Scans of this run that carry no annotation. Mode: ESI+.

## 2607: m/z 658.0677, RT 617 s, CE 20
tall [>40%]: 338.051, 656.205

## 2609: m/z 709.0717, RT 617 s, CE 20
medium [10-40%]: 499.058, 446.055, 179.041, 442.060, 389.057, 393.050, 495.064, 552.061, 71.037, 551.064, 285.047 | tall [>40%]: 338.050, 336.053, 444.057, 177.044, 497.061, 391.055, 340.047

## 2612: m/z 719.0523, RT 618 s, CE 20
short [<10%]: 177.044 | medium [10-40%]: 338.050, 344.041, 395.047, 501.054, 450.048, 393.052, 179.041, 446.054, 397.045, 505.049, 287.044, 181.039, 452.045 | tall [>40%]: 340.047, 342.044, 503.052, 448.052

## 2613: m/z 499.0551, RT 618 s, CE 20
tall [>40%]: 179.040, 177.045

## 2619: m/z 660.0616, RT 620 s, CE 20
tall [>40%]: 340.048

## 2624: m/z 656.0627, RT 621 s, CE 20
tall [>40%]: 340.045, 338.047

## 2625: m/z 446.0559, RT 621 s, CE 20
tall [>40%]: 179.041, 177.044

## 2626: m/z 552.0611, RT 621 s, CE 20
medium [10-40%]: 179.041, 177.045, 339.049, 71.037, 337.052, 336.055, 342.044, 285.047, 73.034, 393.050, 446.054, 287.045 | tall [>40%]: 338.050, 340.047

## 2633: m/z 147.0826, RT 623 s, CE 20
short [<10%]: 85.048, 102.055, 101.071, 131.054, 85.028 | medium [10-40%]: 130.050 | tall [>40%]: 84.044

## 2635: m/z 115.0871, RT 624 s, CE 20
tall [>40%]: 70.065

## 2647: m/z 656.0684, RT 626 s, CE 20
tall [>40%]: 338.051

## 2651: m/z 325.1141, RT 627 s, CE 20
tall [>40%]: 310.128

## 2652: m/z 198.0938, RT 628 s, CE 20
tall [>40%]: 85.028, 69.033

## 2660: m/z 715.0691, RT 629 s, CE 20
medium [10-40%]: 448.051, 393.051, 501.055, 499.057, 179.041, 395.047, 177.044, 444.056, 391.053, 503.051, 336.053, 554.057, 553.060, 287.044 | tall [>40%]: 340.047, 338.049, 342.043, 446.053

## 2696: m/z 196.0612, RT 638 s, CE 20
medium [10-40%]: 145.050, 127.039, 73.028 | tall [>40%]: 85.028, 121.030

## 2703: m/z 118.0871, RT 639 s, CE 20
tall [>40%]: 118.087, 70.064

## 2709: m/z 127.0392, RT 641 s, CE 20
tall [>40%]: 84.045

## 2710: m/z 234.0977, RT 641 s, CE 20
tall [>40%]: 102.055

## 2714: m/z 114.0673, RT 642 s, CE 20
tall [>40%]: 70.066

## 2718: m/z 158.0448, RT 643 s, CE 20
medium [10-40%]: 113.071 | tall [>40%]: 70.065

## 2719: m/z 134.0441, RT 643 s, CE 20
medium [10-40%]: 87.055 | tall [>40%]: 74.023

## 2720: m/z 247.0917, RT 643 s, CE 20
medium [10-40%]: 101.024, 138.054 | tall [>40%]: 84.045, 130.051

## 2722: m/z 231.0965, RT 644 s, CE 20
tall [>40%]: 70.065

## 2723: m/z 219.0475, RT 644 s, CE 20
tall [>40%]: 98.975

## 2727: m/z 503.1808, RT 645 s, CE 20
tall [>40%]: 263.085, 203.054

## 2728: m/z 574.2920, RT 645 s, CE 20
tall [>40%]: 574.294

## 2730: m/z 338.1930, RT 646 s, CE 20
tall [>40%]: 262.129

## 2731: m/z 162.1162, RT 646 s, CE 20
tall [>40%]: 162.114

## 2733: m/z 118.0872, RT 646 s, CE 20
tall [>40%]: 118.086

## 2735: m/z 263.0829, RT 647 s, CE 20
tall [>40%]: 203.053

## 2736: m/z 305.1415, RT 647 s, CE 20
medium [10-40%]: 225.087, 97.029 | tall [>40%]: 130.050, 273.106, 291.117

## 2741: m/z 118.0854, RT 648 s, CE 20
tall [>40%]: 118.087

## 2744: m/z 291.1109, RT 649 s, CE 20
tall [>40%]: 276.146

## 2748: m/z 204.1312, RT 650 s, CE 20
tall [>40%]: 85.028, 101.008, 84.044, 204.134

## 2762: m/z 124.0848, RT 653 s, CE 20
tall [>40%]: 124.087

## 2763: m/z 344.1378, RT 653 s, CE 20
tall [>40%]: 326.122

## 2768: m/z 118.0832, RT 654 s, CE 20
tall [>40%]: 118.087

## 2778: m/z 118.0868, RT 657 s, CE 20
tall [>40%]: 118.086

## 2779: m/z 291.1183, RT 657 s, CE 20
tall [>40%]: 276.144

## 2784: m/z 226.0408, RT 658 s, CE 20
tall [>40%]: 170.092, 124.087, 126.022

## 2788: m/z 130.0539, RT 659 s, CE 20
tall [>40%]: 84.044

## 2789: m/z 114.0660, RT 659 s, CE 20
tall [>40%]: 114.068

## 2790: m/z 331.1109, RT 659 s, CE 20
tall [>40%]: 331.111

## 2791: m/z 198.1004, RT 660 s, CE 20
medium [10-40%]: 137.031 | tall [>40%]: 98.976, 109.029

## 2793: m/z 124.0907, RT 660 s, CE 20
tall [>40%]: 124.088

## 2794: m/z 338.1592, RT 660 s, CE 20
tall [>40%]: 237.087

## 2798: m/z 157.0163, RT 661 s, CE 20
tall [>40%]: 98.975, 116.988

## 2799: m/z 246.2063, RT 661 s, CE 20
medium [10-40%]: 88.076 | tall [>40%]: 246.207

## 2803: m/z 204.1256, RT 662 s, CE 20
tall [>40%]: 85.029, 119.019, 101.009

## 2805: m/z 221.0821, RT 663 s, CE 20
tall [>40%]: 98.976, 106.050, 74.024, 70.028

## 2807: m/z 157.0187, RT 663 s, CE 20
medium [10-40%]: 116.987 | tall [>40%]: 98.976

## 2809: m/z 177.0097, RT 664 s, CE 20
medium [10-40%]: 159.077 | tall [>40%]: 118.087

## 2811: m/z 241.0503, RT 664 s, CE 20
tall [>40%]: 98.976

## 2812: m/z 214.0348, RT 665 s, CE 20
medium [10-40%]: 139.003, 116.986 | tall [>40%]: 98.975

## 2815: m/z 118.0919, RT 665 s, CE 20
tall [>40%]: 118.087

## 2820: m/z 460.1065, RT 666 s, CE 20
tall [>40%]: 460.109, 442.095

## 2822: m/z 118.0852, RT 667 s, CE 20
tall [>40%]: 118.087

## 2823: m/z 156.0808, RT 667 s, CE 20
medium [10-40%]: 116.987 | tall [>40%]: 98.976

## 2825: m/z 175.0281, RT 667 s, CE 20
tall [>40%]: 118.087, 70.065

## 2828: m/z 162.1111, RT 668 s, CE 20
tall [>40%]: 162.113, 103.039

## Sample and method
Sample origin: Homo sapiens
MS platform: Bruker Impact II QqTOF
Preparation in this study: Serum extracted with methanol and methyl tert-butyl ether, polar phase reconstituted in acetonitrile/water; HILIC (SeQuant ZIC-pHILIC) LC-MS/MS on Bruker Impact II QqTOF, data-dependent acquisition, positive mode.
Run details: clinical group: decompensated NAFLD-related cirrhosis; material: serum; method: HILIC; SeQuant ZIC-pHILIC Column; Bruker Impact II QqTOF; chromatography: HILIC; SeQuant ZIC-pHILIC Column
Dataset: Cirrhosis-related metabolomics study
